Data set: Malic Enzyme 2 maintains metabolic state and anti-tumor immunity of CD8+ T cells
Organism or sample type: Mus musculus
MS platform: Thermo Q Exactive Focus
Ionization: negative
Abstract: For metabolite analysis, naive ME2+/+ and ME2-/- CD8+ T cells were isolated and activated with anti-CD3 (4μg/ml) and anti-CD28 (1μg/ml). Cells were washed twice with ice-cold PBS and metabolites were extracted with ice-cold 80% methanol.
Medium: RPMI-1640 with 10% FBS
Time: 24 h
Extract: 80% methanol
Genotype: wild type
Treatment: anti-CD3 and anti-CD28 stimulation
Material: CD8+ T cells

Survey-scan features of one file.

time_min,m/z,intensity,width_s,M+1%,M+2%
19.97,96.978,2.9e5,5,-,-
19.99,154.948,1.2e6,14,-,-
20.02,115.040,8.1e5,5,-,-
20.02,187.010,7.1e5,39,-,-
20.02,138.020,4.8e5,127,-,-
20.02,203.030,2.9e5,166,-,-
20.03,155.002,8.0e5,7,-,-
20.03,96.978,2.2e5,4,-,-
20.08,115.040,7.5e5,3,-,-
20.08,178.984,1.5e5,28,-,-
20.08,318.996,1.4e5,141,-,-
20.11,73.030,5.3e5,7,-,-
20.11,359.016,2.6e5,131,14,-
20.12,83.025,1.2e6,30,-,-
20.12,121.030,1.1e6,18,-,-
20.12,78.959,1.1e6,12,-,-
20.12,115.040,8.7e5,24,-,-
20.12,106.041,6.7e5,7,7,-
20.12,194.982,3.1e5,84,-,-
20.18,155.002,7.7e5,10,-,-
20.18,75.009,5.9e5,31,-,-
20.18,73.030,5.4e5,8,-,-
20.20,98.025,5.3e5,22,-,-
20.20,91.030,1.9e5,14,-,-
20.22,106.041,6.7e5,10,-,-
20.25,83.025,1.1e6,13,-,-
20.28,179.039,2.8e5,17,-,-
20.29,154.948,1.1e6,20,-,-
20.29,222.977,1.4e5,107,-,-
20.31,78.959,1.0e6,4,-,-
20.31,121.030,1.0e6,6,-,-
20.31,129.056,5.3e5,74,-,-
20.31,73.030,4.7e5,4,-,-
20.32,283.029,3.5e5,223,-,-
20.34,187.010,7.0e5,10,-,-
20.34,96.978,2.4e5,6,-,-
20.35,155.002,7.3e5,9,-,-
20.38,174.956,2.1e5,6,-,-
20.41,121.030,1.1e6,8,-,-
20.41,96.978,2.3e5,5,-,-
20.43,83.025,1.2e6,5,-,-
20.43,106.041,6.5e5,8,-,-
20.44,76.970,1.5e6,16,-,-
20.44,179.038,2.6e5,11,-,-
20.46,261.029,2.8e5,235,-,-
20.46,96.978,2.2e5,5,-,-
20.47,187.010,6.1e5,7,-,-
20.49,78.959,9.3e5,20,-,-
20.49,178.984,1.4e5,10,-,-
20.50,174.955,2.2e5,16,-,-
20.54,238.990,4.1e5,205,-,-
20.54,96.978,2.2e5,4,-,-
20.55,115.040,7.6e5,5,-,-
20.57,121.030,9.5e5,6,-,-
20.57,73.030,5.4e5,15,-,-
20.57,178.984,1.3e5,4,-,-
20.58,83.025,1.1e6,15,-,-
20.58,171.103,6.7e5,8,-,-
20.60,76.970,1.5e6,11,-,-
20.61,203.023,1.5e6,16,-,-
20.61,121.030,1.1e6,11,-,-
20.61,237.993,3.1e5,219,24,-
20.61,96.978,2.4e5,10,-,-
20.66,178.984,1.4e5,5,-,-
20.67,76.970,1.5e6,13,-,-
20.67,106.041,4.5e5,13,-,-
20.69,236.993,2.3e6,50,-,-
20.69,171.103,6.7e5,9,-,-
20.69,187.010,6.4e5,16,-,-
20.72,78.959,8.2e5,35,-,-
20.73,174.955,2.2e5,6,-,-
20.81,155.002,8.3e5,17,-,-
20.82,154.948,1.2e6,5,-,-
20.82,115.040,8.4e5,5,-,-
20.85,121.030,1.1e6,7,-,-
20.85,179.038,2.5e5,28,-,-
20.87,199.171,1.0e6,94,-,-
20.87,96.978,2.8e5,11,-,-
20.88,83.025,1.2e6,70,-,-
20.88,75.009,9.8e5,44,-,-
20.88,98.025,7.9e5,47,-,-
20.88,106.041,4.4e5,12,10,-
20.88,86.025,2.4e5,80,-,-
20.88,122.036,1.7e5,11,-,-
20.90,115.040,8.8e5,8,-,-
20.92,154.948,1.3e6,15,-,-
20.92,174.955,2.5e5,15,-,-
20.92,155.947,1.4e5,76,-,-
20.93,187.010,5.6e5,19,-,-
20.93,683.269,5.3e5,27,-,-
20.96,73.030,4.9e5,23,-,-
20.98,178.984,1.9e5,17,-,-
20.99,684.273,1.6e5,25,-,-
21.01,115.040,8.6e5,6,-,-
21.01,171.103,6.8e5,16,-,-
21.02,76.970,1.5e6,15,-,-
21.02,96.970,1.5e6,3,-,-
21.02,203.023,1.4e6,78,-,-
21.04,103.040,1.7e5,324,-,-
21.05,96.978,2.4e5,6,-,-
21.05,178.984,1.6e5,5,-,-
21.07,96.970,1.5e6,7,-,-
21.07,121.030,1.1e6,18,-,-
21.08,174.993,1.3e6,7,-,-
21.10,155.002,8.0e5,20,-,-
21.10,174.955,2.8e5,8,-,-
21.11,96.978,2.9e5,7,-,-
21.14,236.993,2.2e6,12,-,-
21.14,75.009,1.0e6,6,-,-
21.14,95.025,2.0e5,115,-,-
21.17,76.970,1.4e6,6,-,-
21.17,115.040,8.9e5,10,-,-
21.19,154.948,1.3e6,6,-,-
21.27,187.010,5.5e5,42,-,-
21.28,166.984,4.8e5,21,-,-
21.28,96.978,2.7e5,6,-,-
21.28,94.979,1.6e5,10,-,-
21.30,96.970,1.3e6,14,-,-
21.30,121.030,9.8e5,9,-,-
21.31,115.040,8.9e5,6,-,-
21.31,171.103,6.3e5,8,-,-
21.31,78.959,5.9e5,26,-,-
21.34,176.936,4.9e5,146,-,-
21.36,202.988,7.6e5,97,-,-
21.36,96.978,2.8e5,7,-,-
21.36,194.940,1.4e5,10,-,-
21.39,154.948,1.5e6,11,-,-
21.39,155.002,9.3e5,5,-,-
21.40,178.984,1.4e5,6,-,-
21.43,121.030,1.0e6,4,-,-
21.43,98.025,7.9e5,12,-,-
21.48,115.040,8.4e5,10,-,-
21.48,155.002,8.2e5,6,-,-
21.49,121.030,1.0e6,8,-,-
21.49,96.978,2.7e5,7,-,-
21.54,194.982,2.4e5,31,-,-
21.54,178.984,1.6e5,6,-,-
21.57,236.993,2.0e6,69,-,-
21.57,155.002,9.7e5,13,-,-
21.57,173.958,4.4e5,150,-,-
21.57,96.978,2.4e5,6,-,-
21.57,201.021,2.0e5,17,-,-
21.58,76.970,1.5e6,11,-,-
21.58,171.103,6.9e5,13,-,-
21.60,154.948,1.4e6,8,-,-
21.60,115.040,9.1e5,16,-,-
21.63,98.025,9.5e5,13,-,-
21.65,75.009,1.4e6,29,-,-
21.65,72.993,3.7e5,26,-,-
21.65,174.955,3.0e5,34,-,-
21.65,117.020,1.6e5,31,-,-
21.66,179.038,2.8e5,31,-,-
21.66,178.984,2.2e5,18,-,-
21.68,76.970,1.5e6,7,-,-
21.68,121.030,1.1e6,17,-,-
21.69,73.030,5.5e5,7,-,-
21.69,201.021,1.9e5,11,-,-
21.71,254.949,2.8e5,202,-,-
21.77,155.002,8.7e5,5,-,-
21.77,185.155,1.9e5,225,-,-
21.80,75.009,1.3e6,28,-,-
21.80,174.955,3.1e5,4,-,-
21.83,96.970,1.1e6,14,-,-
21.83,115.040,8.2e5,6,-,-
21.84,155.002,8.8e5,4,4,-
21.87,173.958,5.3e5,20,-,-
21.87,179.038,2.9e5,14,-,-
21.89,166.984,5.2e5,39,-,-
21.89,96.978,2.8e5,12,-,-
21.90,171.103,6.1e5,13,-,-
21.90,73.030,5.4e5,15,-,-
21.90,87.009,2.5e5,239,-,-
21.95,178.984,2.3e5,12,-,-
21.96,174.955,3.3e5,4,-,-
22.01,155.002,9.9e5,14,-,-
22.01,98.025,7.4e5,8,-,-
22.01,96.978,2.9e5,19,-,-
22.01,197.994,1.8e5,80,-,-
22.07,121.030,1.1e6,20,-,-
22.09,73.030,5.1e5,7,-,-
22.09,174.955,3.8e5,5,-,-
22.09,194.940,1.4e5,15,-,-
22.10,96.970,1.2e6,19,-,-
22.10,176.984,5.8e5,58,-,-
22.10,173.958,5.6e5,19,-,-
22.10,166.984,5.3e5,34,-,-
22.12,95.980,4.5e5,166,-,-
22.15,157.124,4.6e5,129,-,-
22.15,130.088,4.0e5,101,-,-
22.16,194.940,1.5e5,6,-,-
22.18,174.955,3.8e5,10,-,-
22.18,94.980,1.8e5,4,-,-
22.19,76.970,1.6e6,21,-,-
22.19,155.002,9.8e5,9,-,-
22.21,171.103,7.5e5,11,-,-
22.21,157.087,4.2e5,359,-,-
22.21,178.984,2.4e5,9,-,-
22.21,120.020,1.5e5,23,-,-
22.22,115.040,8.5e5,9,-,-
22.22,185.119,1.7e5,355,-,-
